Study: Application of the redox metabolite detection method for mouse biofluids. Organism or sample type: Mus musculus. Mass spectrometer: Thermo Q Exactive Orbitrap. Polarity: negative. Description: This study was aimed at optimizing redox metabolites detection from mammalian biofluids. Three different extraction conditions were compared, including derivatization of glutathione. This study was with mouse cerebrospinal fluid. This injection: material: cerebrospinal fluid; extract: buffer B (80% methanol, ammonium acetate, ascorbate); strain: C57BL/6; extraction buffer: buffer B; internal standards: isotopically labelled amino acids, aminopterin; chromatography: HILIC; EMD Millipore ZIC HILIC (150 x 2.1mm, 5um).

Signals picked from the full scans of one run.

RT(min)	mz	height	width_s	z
7.85	201.052	3.1e5	17	-
7.85	250.947	1.3e5	8	-
7.87	135.023	4.9e5	19	-
7.87	117.019	4.3e5	9	-
7.87	249.042	3.4e5	4	1
7.87	163.025	2.4e5	17	-
7.87	394.966	1.4e5	3	-
7.90	96.970	9.7e5	22	-
7.90	192.989	7.9e5	28	-
7.92	194.986	2.8e5	28	-
7.95	135.024	8.5e5	10	-
7.97	278.057	7.4e6	18	-
8.00	279.037	2.2e5	15	-
8.00	135.072	2.0e5	16	-
8.00	391.001	1.9e5	18	-
8.00	135.012	1.7e5	9	-
8.00	429.074	1.2e5	15	-
8.02	135.036	1.3e6	6	-
8.02	135.025	1.2e6	13	-
8.02	117.019	6.8e5	9	-
8.02	135.038	5.2e5	6	-
8.02	135.021	3.5e5	9	-
8.02	135.042	2.6e5	6	-
8.02	135.019	2.2e5	9	-
8.02	170.053	1.8e5	16	-
8.02	445.052	1.4e5	18	-
8.05	75.009	1.2e6	18	-
8.05	271.067	8.6e5	18	1
8.05	87.009	1.4e5	25	-
8.07	135.030	1.7e8	19	1
8.07	89.024	9.1e5	22	-
8.07	394.965	2.7e5	4	1
8.07	249.042	2.0e5	4	-
8.07	71.014	1.9e5	21	-
8.07	99.009	1.6e5	38	-
8.07	309.023	1.5e5	19	-
8.07	609.088	1.3e5	16	1
8.10	279.053	3.0e7	18	1
8.10	91.022	8.0e5	7	-
8.10	98.967	4.1e5	25	-
8.10	239.004	3.2e5	36	-
8.12	293.049	3.2e6	24	1
8.12	313.024	1.3e6	18	-
8.12	135.034	1.4e6	18	1
8.12	135.025	1.1e6	7	-
8.12	451.069	4.9e5	18	-
8.12	129.019	3.1e5	72	-
8.12	351.008	2.7e5	24	1
8.12	134.989	1.9e5	10	-
8.15	279.069	1.3e5	6	-
8.20	94.981	2.8e6	18	-
8.20	143.108	6.5e5	219	-
8.20	197.808	1.3e5	32	-
8.22	394.966	2.7e5	3	1
8.22	175.025	1.2e6	6	-
8.22	187.025	6.1e5	6	-
8.22	145.014	4.6e5	21	-
8.22	249.042	4.6e5	3	-
8.22	105.019	4.3e5	35	-
8.22	185.009	2.6e5	6	-
8.22	157.012	2.4e5	29	-
8.22	132.868	1.5e5	29	-
8.22	154.999	1.3e5	8	-
8.25	151.040	1.7e5	296	-
8.25	93.035	1.7e5	189	-
8.30	121.030	3.2e5	77	-
8.35	91.022	9.5e5	21	-
8.35	220.008	1.4e5	13	-
8.37	181.072	3.1e5	17	1
8.40	111.009	1.4e5	15	-
8.42	94.981	2.6e6	6	-
8.42	95.980	1.7e5	189	-
8.44	275.041	1.7e5	27	-
8.45	279.053	1.1e6	3	1
8.45	278.057	2.5e5	3	-
8.45	394.965	1.9e5	3	-
8.53	121.030	2.8e5	11	-
8.58	279.053	4.4e5	5	1
8.58	155.994	3.8e5	18	1
8.58	113.024	3.3e5	9	-
8.58	394.966	1.3e5	8	-
8.60	91.022	9.3e5	18	-
8.60	121.030	3.3e5	8	-
8.62	308.099	4.7e5	14	1
8.63	111.009	1.2e5	9	-
8.65	94.981	2.8e6	18	-
8.65	89.024	7.3e5	14	-
8.65	101.024	2.6e5	14	-
8.68	279.053	4.2e5	6	-
8.68	195.051	3.7e5	17	1
8.68	265.148	1.9e5	27	-
8.70	165.041	6.7e5	24	1
8.70	118.051	3.7e5	17	-
8.70	394.966	1.9e5	6	-
8.70	298.115	1.8e5	15	1
8.73	110.025	2.1e5	181	-
8.73	123.062	2.0e5	17	-
8.73	129.092	1.7e5	247	-
8.73	113.036	1.2e5	18	-
8.75	113.024	4.7e5	8	-
8.80	279.053	4.0e5	5	-
8.82	394.966	3.5e5	4	1
8.83	215.033	2.3e6	26	1
8.83	163.074	9.3e5	15	-
8.83	154.062	6.5e5	17	1
8.85	105.019	2.5e5	59	-
8.88	113.024	5.6e5	8	-
8.90	367.106	1.6e6	12	1
8.90	179.056	5.4e5	30	1
8.90	366.110	4.0e5	12	-
8.90	101.024	3.3e5	21	-
8.90	121.030	3.2e5	12	-
8.90	71.014	3.1e5	38	-
8.90	161.046	1.8e5	38	-
8.90	85.030	1.4e5	45	-
8.90	119.035	1.3e5	38	-
8.93	89.024	8.6e5	27	1
8.93	283.030	2.1e5	32	-
8.93	143.035	1.4e5	41	-
8.95	279.053	2.0e5	6	-
8.95	86.025	2.0e5	8	-
8.95	130.062	1.7e5	17	-
8.98	124.007	1.4e6	9	-
8.98	88.040	3.0e5	18	-
9.00	94.981	2.8e6	27	-
9.00	121.030	3.3e5	6	-
9.00	147.030	2.3e5	96	-
9.00	111.009	1.4e5	11	-
9.00	99.009	1.3e5	121	-
9.03	175.025	4.0e6	18	1
9.03	323.079	6.1e5	3	1
9.03	279.053	4.8e5	3	1
9.03	115.004	1.7e5	21	-
9.03	322.083	1.4e5	3	-
9.03	278.057	1.3e5	3	-
9.05	207.986	3.5e5	21	-
9.05	141.007	2.1e5	6	-
9.08	124.007	1.7e6	17	-
9.08	91.022	8.8e5	86	-
9.08	101.061	1.7e5	169	-
9.13	186.005	1.0e7	17	1
9.13	362.037	6.0e5	9	1
9.13	86.025	4.2e5	17	-
9.13	142.015	1.6e5	17	-
9.15	373.017	1.5e5	8	1
9.15	114.020	6.8e6	18	1
9.15	394.999	7.1e5	12	1
9.15	333.001	2.5e5	13	1
9.23	394.966	5.9e5	8	-
9.23	128.035	4.5e5	17	1
9.23	354.056	3.7e5	14	1
9.23	292.059	1.8e5	12	-
9.23	376.038	1.5e5	15	1
9.25	145.062	8.1e6	17	1
9.25	127.051	6.6e5	15	1
9.25	279.053	3.0e5	7	-
9.25	325.126	2.6e5	16	1
9.30	335.095	1.5e5	11	-
9.30	167.044	8.7e5	15	-
9.30	313.113	7.0e5	9	1
9.33	207.036	2.6e5	14	-
9.35	115.076	3.1e5	6	-
9.50	199.025	4.1e5	24	1
9.53	94.981	2.8e6	14	-
9.53	279.053	3.2e5	3	1
9.53	105.019	1.6e5	46	-
9.53	203.020	1.4e5	30	-
9.53	162.960	1.3e5	53	-
9.63	394.965	1.9e6	6	1
9.63	279.053	7.1e5	4	1
9.63	278.057	1.7e5	4	-
9.63	306.985	1.4e5	6	1
9.63	225.099	1.2e5	12	1
9.65	174.041	1.3e6	12	1
9.65	135.971	1.1e6	32	-
9.65	104.035	3.2e5	14	-
9.65	187.025	2.2e5	8	-
9.65	136.033	1.8e5	8	-
9.65	185.009	1.5e5	8	-
9.68	152.060	4.9e5	14	-
9.68	100.986	2.2e5	134	-
9.71	115.076	3.2e5	21	-
9.71	121.030	3.0e5	17	-
9.71	146.046	1.7e5	15	-
9.76	122.968	1.3e5	33	-
9.81	394.965	5.6e5	6	1
9.81	80.965	1.4e5	189	-
9.83	90.971	2.1e5	79	-
9.86	137.041	4.2e5	14	-
9.86	304.068	1.6e5	15	1
9.88	111.009	1.4e5	19	-
9.88	132.030	1.2e5	15	-
9.91	87.045	1.4e5	48	-
9.93	121.030	2.8e5	6	-
9.93	129.092	1.4e5	33	-
9.93	171.007	1.2e5	13	-
9.96	135.030	7.2e5	5	-
9.98	147.030	6.4e5	22	-
9.98	115.004	1.3e5	18	-
10.02	121.030	2.7e5	9	-
10.02	117.019	2.5e5	56	-
10.09	164.057	1.8e6	16	1
10.09	191.020	3.2e5	29	-
10.09	129.019	3.0e5	82	-
10.09	239.115	2.3e5	14	1
10.09	186.039	1.3e5	23	-
10.13	135.030	8.8e5	13	-
10.13	172.958	7.6e5	52	-
10.13	279.053	1.3e5	4	-
10.16	94.981	2.6e6	7	-
10.16	128.036	1.5e5	48	-
10.20	156.943	1.7e5	55	-
10.22	222.915	1.5e5	68	-
10.24	154.948	2.7e5	78	-
10.24	111.009	1.3e5	42	-
10.26	394.966	1.1e6	14	1
10.27	94.981	2.6e6	33	-
10.27	228.932	1.8e5	63	-
10.27	188.940	1.6e5	79	-
10.31	115.077	2.9e5	9	-
10.42	105.019	1.2e6	11	-
10.42	121.030	2.6e5	18	-
10.44	247.031	1.3e5	14	-
10.46	91.022	8.1e5	24	-
10.46	129.019	1.8e5	68	-
10.49	103.004	4.0e5	18	-
10.53	89.025	3.1e5	31	-
10.53	198.986	3.0e5	24	-
10.60	133.014	1.0e6	9	1
10.60	193.035	2.4e5	20	-
10.64	394.966	1.3e6	5	1
10.64	232.925	1.5e5	17	-
10.64	115.004	1.4e5	11	-
10.68	121.030	2.6e5	13	-
10.75	217.036	1.8e5	18	-
10.75	87.045	1.3e5	105	-
10.78	75.009	4.1e5	11	-
10.78	136.033	3.8e5	9	-
10.82	143.108	5.8e5	50	-
10.82	115.076	3.3e5	68	-
10.86	179.056	7.7e5	22	1
10.86	157.124	5.8e5	239	-
10.86	101.061	1.5e5	239	-
10.86	480.983	1.5e5	17	-
10.86	95.980	1.5e5	53	-
10.86	206.989	1.3e5	35	-
10.88	437.019	3.3e5	14	1
10.88	459.001	2.5e5	14	1
10.88	393.012	2.4e5	9	1
10.89	135.030	1.4e7	18	-
10.89	207.015	2.7e6	18	1
10.89	94.981	2.6e6	22	-
10.89	423.023	1.8e6	7	1
10.89	105.019	9.2e5	7	-
10.89	228.997	5.8e5	27	-
10.89	422.027	4.4e5	7	-
10.89	157.012	3.0e5	28	-
10.89	117.019	2.2e5	50	-
10.89	110.025	2.1e5	94	-
10.89	310.989	1.8e5	16	1
10.89	129.092	1.5e5	105	-
10.89	137.034	1.4e5	18	-
10.97	91.022	8.6e5	35	-
11.00	394.965	8.7e5	4	1
11.00	176.020	5.9e5	13	1
11.00	104.035	4.9e5	13	-
11.00	198.002	1.3e5	13	-
11.11	394.966	3.5e5	4	-
11.15	94.981	2.4e6	9	-
11.15	89.024	3.6e5	46	-
11.15	93.035	1.5e5	107	-
11.19	175.025	9.6e5	9	1
11.22	172.958	8.8e5	37	-
11.22	394.965	4.0e5	4	1
11.22	154.948	2.9e5	35	-
11.22	232.925	1.4e5	26	-
11.26	91.022	7.6e5	7	-
11.33	118.999	4.2e5	18	-
11.33	121.030	2.6e5	20	-
11.33	90.971	2.2e5	85	-
11.33	156.943	1.8e5	64	-
11.44	394.965	2.9e5	12	1
11.48	175.025	1.3e6	9	1
11.55	91.022	8.3e5	18	-
11.62	210.972	3.9e5	15	-
11.62	287.953	1.6e5	14	-
11.66	88.988	7.3e5	15	-
11.66	115.077	3.2e5	18	-
11.70	90.971	1.9e5	22	-
11.70	270.939	1.4e5	14	-
11.70	118.942	1.4e5	11	-
11.73	288.950	6.9e5	15	-
11.81	394.966	1.1e7	4	1
11.81	175.025	1.1e6	9	1
11.81	306.986	7.3e5	4	1
11.81	153.997	6.7e5	9	-
11.81	135.030	4.3e5	24	-
11.81	89.024	3.6e5	26	-
11.81	257.982	2.7e5	4	-
11.81	426.938	2.2e5	4	-
11.84	138.971	5.4e5	11	-
11.84	118.942	4.5e5	18	-
11.84	617.155	1.8e5	12	1
11.88	96.960	1.0e6	15	-
11.88	216.910	2.5e5	11	-
11.88	117.019	1.8e5	20	-
11.88	128.035	1.8e5	134	-
11.92	129.019	2.0e5	50	-
11.92	158.935	1.8e5	20	-
11.92	173.009	1.4e5	20	-
11.95	91.022	8.6e5	24	-
12.03	115.077	2.9e5	9	-
12.10	175.025	2.4e6	9	1
12.10	135.971	5.3e5	53	1
12.10	394.966	4.6e5	4	-
12.10	191.020	3.1e5	39	-
12.10	151.040	1.3e5	186	-
12.28	122.968	1.2e5	15	-
12.35	175.025	1.0e6	9	-
12.35	121.030	3.1e5	13	-
12.39	143.108	6.0e5	149	-
12.39	89.024	3.6e5	33	-
12.39	90.971	2.3e5	101	-
12.39	110.025	2.2e5	31	1
12.39	117.019	2.1e5	59	-
12.39	147.030	1.8e5	168	-
12.39	111.009	1.5e5	392	-
12.39	87.045	1.4e5	132	-
12.43	394.966	8.1e5	4	1
12.67	394.965	2.6e6	4	1
12.67	306.985	1.8e5	4	-
12.68	89.024	3.1e5	11	-
12.72	175.025	6.2e5	18	1
12.72	80.965	1.4e5	238	-
12.76	91.022	9.1e5	70	-
12.76	135.030	4.1e5	22	-
12.76	93.035	1.5e5	132	-
12.79	121.030	2.9e5	28	-
12.79	110.025	1.9e5	66	-
12.83	100.986	2.1e5	230	-
12.87	89.024	3.2e5	18	-
13.12	156.943	2.4e5	132	-
13.12	222.915	2.0e5	373	-
13.12	122.968	1.4e5	92	-
13.16	121.029	2.6e5	50	-
13.16	140.978	1.4e5	138	-
13.19	175.025	5.6e5	9	1
13.19	115.076	3.0e5	44	-
13.23	162.960	1.5e5	132	-
13.32	339.200	1.3e5	172	-
13.41	135.971	5.4e5	37	-
13.41	135.030	4.8e5	18	-
13.56	232.925	1.4e5	153	-
13.67	135.971	8.3e5	13	-
13.67	105.019	1.2e5	53	-
13.78	135.030	1.7e6	9	1
13.78	135.971	9.2e5	9	1
13.78	394.966	7.4e5	6	1
13.78	279.053	1.6e5	4	-
13.89	143.108	4.7e5	25	-
13.89	110.025	2.0e5	35	-
13.92	121.030	2.5e5	33	-
14.00	115.076	2.6e5	8	-
14.05	135.030	3.2e6	6	1
14.05	135.971	7.1e5	18	1
14.05	90.971	2.1e5	25	-
14.10	89.024	2.8e5	25	1
14.15	135.030	6.3e5	6	-
14.15	145.098	3.1e5	25	-
14.15	153.113	1.6e5	14	-
14.22	135.030	5.2e5	18	-
14.25	172.958	7.4e5	198	-
14.25	135.971	5.5e5	23	-
14.25	154.948	2.3e5	151	-
14.25	100.986	2.0e5	51	-
14.25	129.019	1.3e5	72	-
14.32	143.108	4.5e5	12	-
14.37	394.966	2.0e6	3	1
14.37	175.025	1.9e6	9	1
14.40	122.968	1.3e5	26	-
14.42	91.022	7.8e5	39	1
14.42	89.024	2.8e5	12	-
14.45	94.981	1.9e6	20	-
14.52	115.076	2.8e5	12	1
14.52	121.030	2.6e5	14	-
14.52	110.025	1.9e5	45	-
14.52	122.968	1.3e5	33	-
14.57	140.978	1.3e5	225	-
14.68	135.971	5.0e5	8	-
14.70	135.030	4.1e5	12	-
14.73	183.113	3.0e5	26	-
14.73	173.104	2.2e5	24	-
14.73	101.061	1.3e5	33	-
14.75	94.981	1.9e6	17	-
14.75	89.024	2.8e5	17	-
14.75	121.030	2.7e5	27	-
14.78	93.035	1.4e5	103	-
14.80	394.965	6.4e5	8	1
14.98	94.981	1.8e6	6	-
15.00	115.076	3.2e5	24	-
